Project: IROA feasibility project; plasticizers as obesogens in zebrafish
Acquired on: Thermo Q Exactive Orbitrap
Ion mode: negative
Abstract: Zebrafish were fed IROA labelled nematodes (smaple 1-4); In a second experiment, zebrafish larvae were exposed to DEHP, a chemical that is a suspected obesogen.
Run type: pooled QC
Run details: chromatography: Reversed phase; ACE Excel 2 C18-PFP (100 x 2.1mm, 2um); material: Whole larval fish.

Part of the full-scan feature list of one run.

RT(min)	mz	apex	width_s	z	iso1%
11.59	112.989	2.8e4	9	-	-
11.59	100.961	1.4e4	42	-	-
11.60	343.224	1.9e4	2	1	24
11.60	92.025	3.7e4	7	-	-
11.60	90.981	1.0e4	47	-	-
11.65	251.092	2.6e4	2	-	-
11.65	207.102	1.2e4	2	-	-
11.65	92.025	4.3e4	3	-	-
11.66	331.238	1.8e4	3	-	-
11.67	253.144	2.4e4	2	1	11
11.67	83.036	1.4e4	11	-	-
11.67	112.999	3.7e4	3	-	-
11.67	237.113	1.5e4	3	-	-
11.67	365.210	1.3e4	4	-	-
11.67	465.207	1.2e4	4	-	-
11.68	397.221	5.9e4	4	1	23
11.68	100.961	1.2e4	5	-	-
11.68	92.025	4.1e4	3	-	-
11.68	84.990	1.3e4	52	-	-
11.69	223.134	2.0e4	2	-	-
11.70	85.004	7.2e4	11	-	-
11.71	331.249	1.8e4	3	-	-
11.73	92.025	3.5e4	3	-	-
11.78	92.025	4.0e4	2	-	-
11.78	311.185	4.8e4	2	1	22
11.78	83.036	1.5e4	60	-	-
11.79	193.087	4.1e4	3	1	17
11.81	85.004	6.9e4	5	-	-
11.81	90.999	1.7e4	9	-	-
11.82	313.165	1.7e4	2	-	-
11.82	253.181	1.3e4	3	-	-
11.83	325.202	2.0e4	2	1	20
11.83	92.025	3.7e4	3	-	-
11.84	91.030	1.3e4	34	-	-
11.84	237.150	1.2e4	3	-	-
11.87	207.139	4.1e4	3	1	14
11.87	112.989	2.9e4	11	-	-
11.88	201.992	3.6e4	3	-	-
11.89	92.025	3.6e4	3	-	-
11.89	331.248	2.4e4	3	1	20
11.90	307.156	1.6e4	3	-	-
11.91	92.025	3.9e4	8	-	-
11.92	90.998	1.6e4	5	-	-
11.93	92.928	1.2e4	40	-	-
11.94	305.081	1.3e4	3	1	17
11.94	117.019	1.7e4	3	-	-
11.94	218.986	1.1e4	5	-	-
11.96	368.976	4.6e4	3	-	-
11.97	92.007	5.4e4	14	-	-
12.01	112.989	2.7e4	4	-	-
12.02	377.159	1.3e4	3	-	-
12.02	183.103	1.3e4	3	-	-
12.02	257.176	2.8e4	3	1	19
12.03	412.966	3.7e4	3	-	-
12.04	112.998	3.3e4	4	-	-
12.04	411.324	1.1e4	3	1	17
12.05	92.025	3.0e4	2	-	-
12.05	93.008	2.2e4	3	-	-
12.06	82.971	1.2e4	11	-	-
12.07	296.890	1.1e4	7	-	-
12.08	279.160	1.9e4	3	1	27
12.10	85.004	7.2e4	22	-	-
12.11	177.092	2.1e4	3	1	7
12.11	92.025	3.9e4	3	1	4
12.11	236.141	3.9e4	3	1	16
12.11	90.998	1.7e4	6	-	-
12.12	329.153	2.3e4	2	1	22
12.12	351.133	1.4e4	3	-	-
12.12	92.007	6.0e4	29	-	-
12.12	236.106	4.8e4	2	1	15
12.12	221.154	3.5e4	2	1	19
12.12	429.151	2.6e4	2	1	22
12.12	273.207	2.1e4	2	-	-
12.12	220.146	1.8e4	2	-	-
12.13	92.025	3.7e4	1	-	-
12.13	395.243	3.1e4	2	1	24
12.13	431.220	1.4e4	2	-	-
12.13	119.036	1.2e4	6	-	-
12.17	146.923	1.2e4	88	-	-
12.18	169.123	1.7e4	2	-	-
12.18	377.159	3.3e4	2	1	23
12.18	93.008	2.4e4	10	-	-
12.19	82.971	1.2e4	21	-	-
12.20	92.025	3.4e4	1	-	-
12.22	307.156	1.7e4	3	-	-
12.22	480.955	1.4e4	3	-	-
12.23	346.974	3.6e4	3	1	5
12.24	243.196	2.7e4	2	1	16
12.25	102.949	1.7e4	215	-	-
12.27	435.296	1.5e4	2	1	32
12.28	287.222	1.5e4	3	1	9
12.31	355.177	1.2e4	3	1	33
12.34	435.296	6.6e4	3	1	25
12.35	343.213	1.8e4	2	-	-
12.35	425.265	1.7e4	2	1	38
12.35	307.156	1.0e4	3	-	-
12.36	85.004	6.5e4	87	-	-
12.37	91.029	1.2e4	8	-	-
12.38	93.008	2.7e4	17	-	-
12.38	112.989	2.6e4	3	-	-
